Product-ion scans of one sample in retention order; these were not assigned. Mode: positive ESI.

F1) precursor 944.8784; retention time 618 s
88.114 100
89.117 17
102.129 48
645.434 3
927.770 3

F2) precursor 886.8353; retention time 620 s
263.236 3
573.484 3
575.502 2
587.501 81
589.516 100
591.531 5
599.501 27
601.516 79
603.532 4
613.516 2
615.532 5
851.744 3
869.754 28
883.924 2

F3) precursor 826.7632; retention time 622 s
211.205 3
239.237 2
265.251 2
521.453 2
523.471 23
524.477 7
525.476 13
526.479 18
527.484 7
547.731 2
547.755 2
549.483 26
550.495 9
551.499 41
552.496 33
553.497 18
553.525 2
554.510 6
554.546 1
555.519 4
577.516 26
578.529 3
579.519 8
580.528 19
581.533 10
805.717 2
822.741 2
826.762 100

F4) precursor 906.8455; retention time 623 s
88.110 1
102.129 45
429.087 1
577.520 1
650.483 2
880.747 3
903.941 1
906.840 100

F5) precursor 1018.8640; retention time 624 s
88.112 19
549.474 3
575.493 11
576.495 4
576.513 3
577.511 8
577.543 1
578.503 3
602.501 1
685.556 3
848.761 8
854.717 6
956.710 5
957.744 12
958.723 64
1000.700 27
1000.742 7
1001.660 6
1001.709 60
1001.754 2
1018.870 100

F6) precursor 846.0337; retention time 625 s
184.073 7
252.278 4
546.563 11
548.488 4
574.483 5
576.485 4
758.512 4
758.567 100
758.598 6
828.839 4

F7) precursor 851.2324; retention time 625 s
549.485 18
550.489 55
551.493 64
552.504 23
553.508 25
575.502 21
576.505 75
577.509 100
578.520 36
579.523 40
603.528 2
604.534 8
605.539 12
833.745 6
848.046 2

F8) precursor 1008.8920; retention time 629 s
60.082 1
88.113 1
102.128 33
575.512 2
577.513 1
577.524 1
601.508 2
602.522 2
603.529 2
836.772 1
874.788 4
907.770 1
991.772 1
991.821 1
1008.892 100

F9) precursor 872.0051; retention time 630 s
135.117 3
184.076 26
252.261 12
549.472 10
572.566 46
572.589 21
573.469 10
574.498 17
574.510 10
574.590 31
589.518 21
598.606 4
600.511 21
600.602 7
784.545 20
784.582 100
854.810 13

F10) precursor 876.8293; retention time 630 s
263.237 3
264.240 2
265.251 2
313.274 2
574.488 2
575.501 30
576.506 83
577.510 100
578.520 75
579.523 76
601.517 23
602.521 79
603.524 94
604.535 12
605.538 14
841.757 4
859.764 24
873.968 3

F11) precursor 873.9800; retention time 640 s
243.216 3
552.497 7
572.573 4
573.491 22
574.492 35
574.579 10
574.599 27
575.501 33
576.507 100
576.608 5
577.509 17
578.508 8
578.528 12
599.481 4
599.503 8
600.482 9
600.504 19
600.523 7
600.561 5
600.611 9
601.526 19
602.525 36
786.598 37
786.648 6
856.732 39
856.764 26
856.833 18
856.865 12

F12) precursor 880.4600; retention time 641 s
265.252 3
266.256 2
576.510 5
577.515 18
578.519 51
579.523 100
580.528 73
581.537 10
582.542 5
603.529 4
604.538 22
605.539 56
606.543 51
607.548 9
608.555 3
877.048 2

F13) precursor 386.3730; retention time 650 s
95.088 3
109.104 3
123.120 3
135.119 5
147.114 5
161.131 8
175.145 10
177.164 2
189.164 4
215.178 10
229.195 3
233.231 4
243.216 5
259.246 4
368.173 5
369.352 100
386.373 2

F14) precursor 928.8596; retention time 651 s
203.179 6
269.226 7
287.236 11
341.304 13
601.512 2
605.549 19
607.563 100
627.532 69
629.549 11
631.564 3
655.563 3
911.802 19

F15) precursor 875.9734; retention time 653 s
184.074 5
575.501 53
576.502 96
576.587 6
576.726 3
577.481 3
577.520 38
577.551 6
578.520 71
601.516 32
602.521 100
602.561 9
602.622 8
603.530 13
604.527 17
788.606 18
858.766 21
858.799 3
872.954 3
873.060 4
873.608 3

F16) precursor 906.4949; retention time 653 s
577.515 4
578.520 6
603.533 28
604.537 63
605.547 53
606.552 100
607.558 15
608.567 5
631.563 3
632.568 8
888.807 3

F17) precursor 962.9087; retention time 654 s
74.098 1
88.114 6
102.129 24
579.531 1
615.562 1
617.586 1
665.572 1
693.517 1
927.797 1
945.808 3
962.902 100

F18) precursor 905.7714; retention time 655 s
577.514 4
578.520 5
603.533 41
604.537 69
605.549 61
606.552 100
607.565 5
608.567 9
631.564 4
632.567 9
888.804 4

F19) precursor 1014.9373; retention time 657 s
60.082 1
88.111 1
102.128 18
579.532 7
665.584 2
871.761 2
997.847 3
1014.930 100

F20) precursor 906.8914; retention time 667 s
577.517 14
579.531 3
605.547 100
607.563 66
633.578 19

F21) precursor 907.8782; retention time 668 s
577.518 5
578.522 11
580.534 3
605.548 54
606.552 100
607.562 28
608.567 60
633.576 5
634.583 16
890.817 3

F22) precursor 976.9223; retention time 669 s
88.113 14
369.351 1
577.529 1
605.532 2
605.551 2
676.617 2
899.780 2
958.740 4
959.826 3
963.806 3
963.853 2
976.914 100

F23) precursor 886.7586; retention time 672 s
165.091 22
179.107 1
347.296 1
398.217 1
429.370 19
458.398 5
589.539 1
613.512 1
785.600 1
886.761 100

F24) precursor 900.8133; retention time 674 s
165.090 50
265.254 3
291.242 3
429.372 38
472.414 71
575.511 3
577.509 7
579.535 9
599.508 9
600.522 3
601.477 3
601.519 100
601.589 7
602.536 8
603.531 60
617.543 3
627.533 8
629.542 4
717.603 4
813.607 3
865.757 5
883.772 20
897.866 3

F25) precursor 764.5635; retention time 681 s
102.128 10
579.533 36
623.514 1
764.569 100

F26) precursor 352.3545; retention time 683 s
88.114 11
102.128 6
116.142 2
149.023 8
279.092 12
291.927 4
291.982 2
352.357 100

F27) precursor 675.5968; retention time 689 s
89.060 2
184.073 8
268.130 1
285.134 3
307.264 2
323.188 3
528.290 2
546.300 4
546.320 10
675.602 100

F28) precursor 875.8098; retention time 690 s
184.070 2
313.276 3
369.347 4
575.498 55
576.505 100
577.520 43
578.522 73
579.533 2
593.598 2
601.513 38
601.545 3
602.523 94
603.534 9
604.534 18
604.562 5
755.536 3
788.622 7
788.678 2
858.756 15
858.784 2

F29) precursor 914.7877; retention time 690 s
163.144 1
165.091 12
205.126 1
369.346 1
429.371 9
429.396 1
486.432 29
614.578 1
826.657 1
854.569 1
896.737 2
914.795 100

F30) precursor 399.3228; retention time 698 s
180.980 7
234.952 2
256.964 33
274.967 5
274.974 2
279.055 2
338.969 100
339.158 14
356.980 21
381.314 14
399.326 61

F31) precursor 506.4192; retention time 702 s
88.114 9
88.120 2
102.129 11
116.145 100
149.049 3
175.113 3
207.084 10
404.078 8
407.336 8
429.166 8
489.299 3

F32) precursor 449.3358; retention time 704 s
59.062 44
284.986 13
449.331 100

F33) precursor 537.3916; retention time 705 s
147.065 2
281.046 6
282.050 14
416.034 6
504.104 12
520.151 3
537.391 100

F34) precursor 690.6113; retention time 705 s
123.119 4
175.148 4
185.139 4
215.175 2
219.205 5
229.194 4
257.230 5
291.232 4
369.348 100
673.512 32

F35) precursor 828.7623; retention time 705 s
184.069 4
233.220 8
368.174 5
369.346 76
769.460 22
811.741 30
828.765 100

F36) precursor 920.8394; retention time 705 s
161.133 3
247.241 2
259.240 2
367.332 3
369.353 28
535.466 14
551.516 5
555.514 2
577.508 3
579.534 6
613.195 4
619.587 3
619.610 2
621.614 21
623.573 68
647.564 3
647.591 12
647.629 57
855.670 3
858.519 4
903.881 3
920.841 100

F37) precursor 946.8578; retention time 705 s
219.207 2
243.201 4
365.314 2
367.332 4
369.351 28
391.392 7
561.488 4
575.489 4
577.515 24
603.531 5
605.541 11
619.587 5
623.550 4
623.584 11
645.603 4
645.624 11
645.642 3
647.579 15
647.631 89
649.586 51
649.661 6
651.600 6
673.653 100
675.679 6
842.531 5
929.833 10
929.874 35
929.914 7

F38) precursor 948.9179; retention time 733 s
369.351 6
563.532 3
577.517 15
605.550 5
647.630 24
649.645 90
651.608 3
675.661 100
677.682 3
931.897 16
948.925 79

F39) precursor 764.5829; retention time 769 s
88.113 2
102.128 59
184.074 4
579.532 100
623.500 5
705.494 4

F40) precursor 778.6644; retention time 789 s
116.143 2
221.048 12
237.042 9
239.058 2
253.038 2
371.097 3
373.100 2
461.291 3
473.328 15
479.306 4
489.321 4
491.338 19
507.332 4
713.582 2
725.611 6
731.583 4
743.617 100
760.637 5
761.631 27
778.655 82

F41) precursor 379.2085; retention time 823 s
80.950 2
149.023 30
172.945 13
196.941 5
214.953 100
232.966 17
256.965 21
257.000 6
258.963 60
274.971 8
275.009 14
276.969 15
300.888 8
318.974 11
319.014 11

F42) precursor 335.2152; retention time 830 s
88.116 4
98.976 4
102.129 2
149.023 63
155.002 2
205.086 3
205.918 4
215.023 1
223.097 3
256.964 16
274.939 2
274.978 8
275.023 3
300.179 2
317.211 2
335.219 100

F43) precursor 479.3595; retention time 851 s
88.113 100
89.116 20

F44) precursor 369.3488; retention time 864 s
88.114 3
102.128 4
135.117 3
147.115 5
161.133 7
164.953 23
175.146 3
182.965 8
192.959 10
221.007 2
233.221 2
259.240 4
266.979 100
311.128 4
327.075 8
334.277 6
352.197 3
369.350 62

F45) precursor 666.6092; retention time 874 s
147.117 5
161.135 4
203.185 2
257.224 3
369.350 100
606.222 4
631.557 2
649.543 15
649.623 2
666.613 31

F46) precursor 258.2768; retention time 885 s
57.072 2
58.068 9
88.113 25
98.976 9
102.130 2
119.087 2
156.977 2
157.016 8
181.123 2
196.963 4
198.003 1
198.043 3
205.194 4
207.031 4
213.994 3
217.016 6
223.064 3
223.132 4
223.168 6
223.203 1
223.978 8
240.196 2
240.270 3
241.004 21
241.144 8
241.177 6
241.217 9
258.279 100

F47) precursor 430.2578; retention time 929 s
88.113 100
102.126 8
281.951 4
309.902 9
325.988 2
333.297 12
369.937 20
411.951 5

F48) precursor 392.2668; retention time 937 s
57.072 2
71.087 3
113.133 2
149.023 100
150.026 49
167.033 12
168.037 6
271.939 2
279.158 3
280.162 6

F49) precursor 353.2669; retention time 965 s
88.114 5
149.023 7
178.993 7
232.923 31
232.970 6
261.079 11
292.958 8
292.985 5
293.030 12
293.075 20
318.253 7
336.175 5
353.268 100

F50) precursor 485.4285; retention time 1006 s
59.063 100
88.113 74
102.127 19
305.107 51
323.125 7
338.950 53
365.142 47
380.992 40
383.161 24
399.013 66

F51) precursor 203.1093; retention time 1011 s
82.999 75
98.976 3
101.009 100
101.951 23
102.955 6
102.971 3
111.005 6
119.020 22
123.081 5
125.060 3
125.959 3
141.073 3
142.976 5
143.019 22
143.038 6
143.056 48
151.073 3
161.029 5
161.066 35
161.097 9
161.969 8
162.003 4
170.109 4
173.111 3
184.999 3
185.096 8
186.111 4
203.113 28

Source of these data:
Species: Homo sapiens
Clinical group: metabolic syndrome
Material: plasma
Time: visit 3
Title: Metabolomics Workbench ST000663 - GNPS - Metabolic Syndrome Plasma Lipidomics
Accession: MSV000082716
